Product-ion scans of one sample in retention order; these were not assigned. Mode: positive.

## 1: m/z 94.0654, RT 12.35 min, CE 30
#peak_mz,rel. int.
94.0657,100
53.0394,7
61.0293,5
67.0552,4
64.9629,2

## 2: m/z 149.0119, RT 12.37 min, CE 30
#peak_mz,rel. int.
84.9604,100
121.0291,43
65.0395,22
146.1411,15
55.0106,14
90.0151,14

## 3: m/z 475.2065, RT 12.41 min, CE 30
#peak_mz,rel. int.
206.0818,100
194.0818,71
59.0498,26
148.0393,18
136.0404,4
207.0844,4
117.0918,4
195.0834,3
57.0345,3
134.0970,3
89.0605,2
150.0918,2
123.0804,2
87.0451,2
108.0445,2

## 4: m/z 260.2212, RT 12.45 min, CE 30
#peak_mz,rel. int.
260.2195,100
116.0710,54
95.0863,52
83.0862,51
57.0709,31
189.1022,30
132.9483,29
107.0260,29
76.9545,29
57.9595,27

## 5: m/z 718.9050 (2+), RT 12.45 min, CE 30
#peak_mz,rel. int.
183.1494,100
1033.5848,69
211.1453,58
1034.5941,40
1061.5884,39
948.5184,31
565.8257,25
376.2206,25
186.0882,25
509.2892,24
299.1351,19
920.5145,19
188.1018,18
566.3250,17
1062.6229,17
622.3704,16
370.1700,15
279.1711,13
120.0812,13
114.0553,12
460.7560,11
801.4343,11
622.8713,10
465.7492,10
517.2963,10
474.7531,9
579.8280,8
466.2453,8
531.2998,8
212.1471,7
171.0772,7
377.2268,7
973.5968,7
931.4787,7
1035.5895,7
1017.5898,7

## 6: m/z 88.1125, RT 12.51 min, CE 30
#peak_mz,rel. int.
70.0657,100
72.9987,11
56.0502,4
60.0818,4
69.0707,4
68.0504,2

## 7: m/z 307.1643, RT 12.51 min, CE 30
#peak_mz,rel. int.
235.1318,100
236.1373,9
175.1117,3
279.0915,3
69.9634,3

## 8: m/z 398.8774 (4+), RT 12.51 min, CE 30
#peak_mz,rel. int.
140.1430,100
601.5521,18
602.0565,16
1062.9525,15
657.6106,12
1063.9749,11
1175.0757,10
950.8384,10
141.1470,9
545.4928,8
658.1227,8
545.9886,7
1176.0696,6
671.1226,6
602.5635,5
1202.0845,5
658.6194,4
1088.9622,4
671.6341,4
1089.9854,4
543.6728,4
1411.3574,4
615.0721,3
384.4445,3
951.8403,3
146.0188,3
123.0804,3
276.9196,3
126.2996,3
126.5693,3
128.1547,2
115.4379,2
121.8579,2

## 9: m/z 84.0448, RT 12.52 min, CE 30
#peak_mz,rel. int.
84.0447,100
56.0503,21
55.0552,16
50.8957,1
67.9541,1
53.0394,1

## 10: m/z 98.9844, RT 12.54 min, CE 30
#peak_mz,rel. int.
98.9845,100
70.0662,1
55.0552,1
58.0295,1
71.0499,1
83.0862,1
56.0506,1
82.0191,1

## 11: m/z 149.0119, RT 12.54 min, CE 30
#peak_mz,rel. int.
84.9604,100
121.0278,22
86.8636,14

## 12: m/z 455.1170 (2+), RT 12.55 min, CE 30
#peak_mz,rel. int.
160.0428,100
133.0761,34
241.0292,32
306.0514,13
114.0378,12
176.0711,12
217.0637,11
416.0933,9
110.0216,9
297.0937,7
151.9843,6
140.1441,6
295.0739,5
122.0265,4
71.0863,3
220.0423,3
120.0812,3
132.0687,3
68.9956,3
85.1025,3
161.0444,3
195.0265,3
83.3743,3
180.5356,2
259.7622,2
69.3673,2
328.0878,2
120.9761,2
331.6735,2

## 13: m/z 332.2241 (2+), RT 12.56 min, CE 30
#peak_mz,rel. int.
158.1172,100
58.0660,40
140.1440,38
126.1274,30
116.0712,19
109.1015,15
98.0968,14
113.0603,12
69.0707,12
70.0162,9
59.0498,8
127.1126,8
57.0345,8
159.1215,7
98.9845,6
176.1293,6
72.0817,5
83.0862,5
603.5609,5
89.0605,4
400.2663,4
169.0850,4
144.1378,4
141.1471,4
88.0763,4
279.1932,4
193.1213,3
223.0636,3
55.0552,3
371.8510,3
382.2590,3
87.0443,3
221.1173,3
115.0753,3
117.0738,3
67.0552,2

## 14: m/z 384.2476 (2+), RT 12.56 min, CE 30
#peak_mz,rel. int.
59.0498,100
89.0604,93
158.1175,54
142.1226,47
246.1690,37
58.0659,29
113.0603,18
117.0918,17
125.0967,16
99.0808,16
116.1078,15
264.1817,14
81.0707,12
97.0654,12
121.1011,11
123.0804,11
169.0871,9
484.6273,9
66.6544,9
98.0967,9
175.1117,8
179.1062,8
215.0247,8
193.1213,8
54.4405,8
60.9850,8
73.7751,8

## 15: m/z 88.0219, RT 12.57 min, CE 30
#peak_mz,rel. int.
70.0657,100
72.9988,10
69.0707,8
56.0503,5
60.0818,5
71.0499,2

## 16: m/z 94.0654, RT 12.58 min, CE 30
#peak_mz,rel. int.
94.0657,100
53.0394,4
61.0293,4
67.0552,4
91.0544,2

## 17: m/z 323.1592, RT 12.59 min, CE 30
#peak_mz,rel. int.
235.1318,100
236.1367,8
175.1114,4
179.0698,2

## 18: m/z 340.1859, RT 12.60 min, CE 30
#peak_mz,rel. int.
235.1315,100
58.0660,16
206.0813,11
236.1360,11
59.0502,9
140.1441,9
123.0804,6
57.0709,4
113.0603,3
88.0763,3
124.9336,3
287.1695,3
311.8001,2
303.7606,2
329.8250,2
328.2513,2

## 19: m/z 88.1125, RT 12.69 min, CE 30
#peak_mz,rel. int.
70.0657,100
72.9988,13
60.0818,5
56.0502,4
69.0707,3
72.0452,3
68.0504,3
71.0692,2

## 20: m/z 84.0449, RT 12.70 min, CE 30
#peak_mz,rel. int.
84.0454,100
56.0503,22
55.0552,17
69.8931,4
71.9525,1
52.9176,1

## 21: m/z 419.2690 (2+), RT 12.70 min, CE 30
#peak_mz,rel. int.
83.0502,100
158.1172,76
71.0862,13
116.0709,12
149.0232,9
416.2638,8
98.0965,8
59.0502,8
89.0604,7
127.0758,7
85.1017,6
159.1215,5
115.0751,5
398.2549,5
113.0601,5
84.0534,4
72.0817,4

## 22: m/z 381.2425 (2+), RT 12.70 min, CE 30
#peak_mz,rel. int.
83.0496,100
158.1173,64
116.1077,16
127.0759,7
98.0967,7
159.1217,5
115.0752,5
72.0817,5
84.0534,4
113.0602,4
398.2550,3
55.0551,3
416.2621,2
89.0605,2

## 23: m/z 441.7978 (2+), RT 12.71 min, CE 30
#peak_mz,rel. int.
158.1171,100
83.0495,40
116.1077,20
159.1215,9
98.0967,7
72.0817,6
115.0765,5
127.0759,4
113.0602,4
416.2624,4
84.0528,3
556.7820,3
398.2537,3
99.7275,3
89.0597,3
72.8747,3
405.1796,3
140.1441,2
71.6311,2
456.5082,2
121.0303,2
64.3799,2
87.0443,2
77.2466,2
63.8806,2

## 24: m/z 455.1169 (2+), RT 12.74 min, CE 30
#peak_mz,rel. int.
160.0429,100
241.0299,42
114.0379,17
217.0637,17
69.9664,15
176.0714,14
416.0941,13
151.9843,8
220.0423,6
297.0889,6
161.0463,5
295.0739,4
335.1028,4
195.0265,4
588.5052,3
298.0529,3
97.7355,3
153.9998,3
461.4604,3
75.7366,3
635.9146,2
231.0813,2
133.8837,2
138.8115,2
64.7218,2
73.3520,2
105.2199,2
93.3961,2

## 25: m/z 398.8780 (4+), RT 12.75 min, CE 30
#peak_mz,rel. int.
140.1430,100
601.5549,17
1062.9553,15
1175.0757,12
1063.9749,11
141.1455,10
950.8384,10
657.6106,10
1176.1079,8
602.0588,8
546.0007,7
1089.9854,7
658.1227,6
545.4929,6
658.6194,5
615.0577,5
1202.1240,5
951.8403,4
485.1234,4
671.1226,3
639.9182,3
602.5635,3
372.6206,3
189.7649,3
435.3917,3
475.9228,3
121.9920,3

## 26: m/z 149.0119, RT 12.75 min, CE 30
#peak_mz,rel. int.
84.9605,100
121.0278,21
130.9801,14

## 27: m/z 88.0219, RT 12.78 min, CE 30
#peak_mz,rel. int.
70.0657,100
72.9988,12
69.0708,7
56.0503,6
60.0818,4

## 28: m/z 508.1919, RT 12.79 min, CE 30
#peak_mz,rel. int.
239.0649,100
194.0816,75
59.0502,34
163.0142,7
136.0399,6
137.0356,5
240.0710,5
181.0243,5
70.8781,4
57.0345,4
193.0730,4
87.0451,4
108.0445,3
117.0918,3
195.0834,3
123.0804,3
88.0763,2
58.0659,2

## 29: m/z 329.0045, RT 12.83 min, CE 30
#peak_mz,rel. int.
98.9845,100
174.9933,8
176.9881,4
74.0971,4
57.0705,3
85.0289,3
298.1114,3
75.0271,2
316.1213,2

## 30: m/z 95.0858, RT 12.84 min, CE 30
#peak_mz,rel. int.
95.0863,100
67.0552,79
55.0548,18
74.0173,10
83.9644,9

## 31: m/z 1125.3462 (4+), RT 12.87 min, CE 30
#peak_mz,rel. int.
1151.6689,100
359.1542,99
1462.7467,63
1104.6300,54
1152.6753,53
1463.7489,47
1123.6573,47
1105.6122,37
1005.5668,29
1006.5656,26
1464.7751,26
906.4856,25
1363.7662,25
1567.7963,24
458.2242,24
1568.8566,23
358.1756,22
336.2050,21
417.1820,19
746.3273,18
731.8824,18
769.4370,18
1327.6710,18
694.3489,18
670.3644,17
1681.8846,16
1153.6349,16
318.1889,16
360.1640,16
530.2558,15
1364.7222,15
542.2925,15
1230.6898,15
1052.5791,15
864.4420,14
957.5192,14

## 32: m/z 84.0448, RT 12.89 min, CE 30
#peak_mz,rel. int.
84.0454,100
56.0503,21
55.0552,20
71.9525,1
67.0547,1

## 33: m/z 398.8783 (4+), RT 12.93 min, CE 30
#peak_mz,rel. int.
140.1432,100
601.5539,18
602.0582,17
1062.9550,12
657.6106,10
1063.9749,9
1175.0757,9
658.1227,9
141.1470,9
950.8384,8
545.4928,8
1176.1079,7
1177.1031,7
658.6194,6
602.5495,5
447.7462,5
951.8403,5
545.9886,4
811.7103,4
1088.9962,4
615.5643,3
1064.9630,3
1202.0845,3
543.0601,3
1090.9758,3
615.0577,3
923.8149,2
951.4783,2
157.1767,2

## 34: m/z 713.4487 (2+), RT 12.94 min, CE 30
#peak_mz,rel. int.
158.1173,100
116.1079,20
398.2536,7
113.0591,7
159.1214,6
446.2762,4
100.0760,3
380.2397,3
127.0759,3
883.4811,2
908.6383,2
671.9974,2
216.9243,2
942.2762,2

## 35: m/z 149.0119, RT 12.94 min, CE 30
#peak_mz,rel. int.
84.9603,100
121.0291,15
98.9248,14

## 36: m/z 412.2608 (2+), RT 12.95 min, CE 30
#peak_mz,rel. int.
83.0496,100
144.1015,39
102.0551,9
115.0754,6
142.1222,5
84.0535,5
127.0758,4
398.2527,3
87.0445,3
145.1055,3
99.0808,3
193.1227,3
380.2460,2
71.0863,2
59.0502,2
100.0760,2
239.1282,2

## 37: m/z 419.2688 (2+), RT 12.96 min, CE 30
#peak_mz,rel. int.
83.0502,100
158.1173,75
116.1076,14
98.0965,8
159.1215,5
113.0601,5
115.0752,5
127.0757,5
72.0817,5
84.0533,4
71.0862,3
99.0807,3
59.0501,3
89.0604,3
142.1222,3
81.0706,2

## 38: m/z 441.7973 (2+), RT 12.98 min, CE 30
#peak_mz,rel. int.
83.0495,100
158.1172,86
116.1077,16
115.0751,8
98.0966,8
127.0757,7
159.1215,6
84.0533,5
72.0817,4
113.0601,4
142.1221,3
99.0808,3
69.8607,3
89.0604,3
202.1243,2

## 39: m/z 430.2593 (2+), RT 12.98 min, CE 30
#peak_mz,rel. int.
83.0496,100
701.4142,59
702.4196,28
597.3777,19
158.1169,8
115.0753,7
703.4280,5
598.3788,5
116.0711,4
84.0528,4
127.0758,3
71.0862,3
98.0966,3
99.0808,2

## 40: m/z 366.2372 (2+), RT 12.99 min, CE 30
#peak_mz,rel. int.
83.0502,100
158.1172,75
116.1076,13
98.0965,7
142.1222,7
115.0751,6
159.1214,5
127.0757,5
84.0533,5
113.0601,5
72.0816,4
55.0551,2

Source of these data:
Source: Homo sapiens
Acquired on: Agilent 6545 QTOF
Sample: strain: MDA-MB-231; genotype: KDM2B knockdown (shKDM2B); extract: 80% methanol; material: breast cancer cells; chromatography: Reversed phase; Agilent InfityLab Poroshell 120 SB-C18 (100 x 2.1mm, 2.7um)
Title: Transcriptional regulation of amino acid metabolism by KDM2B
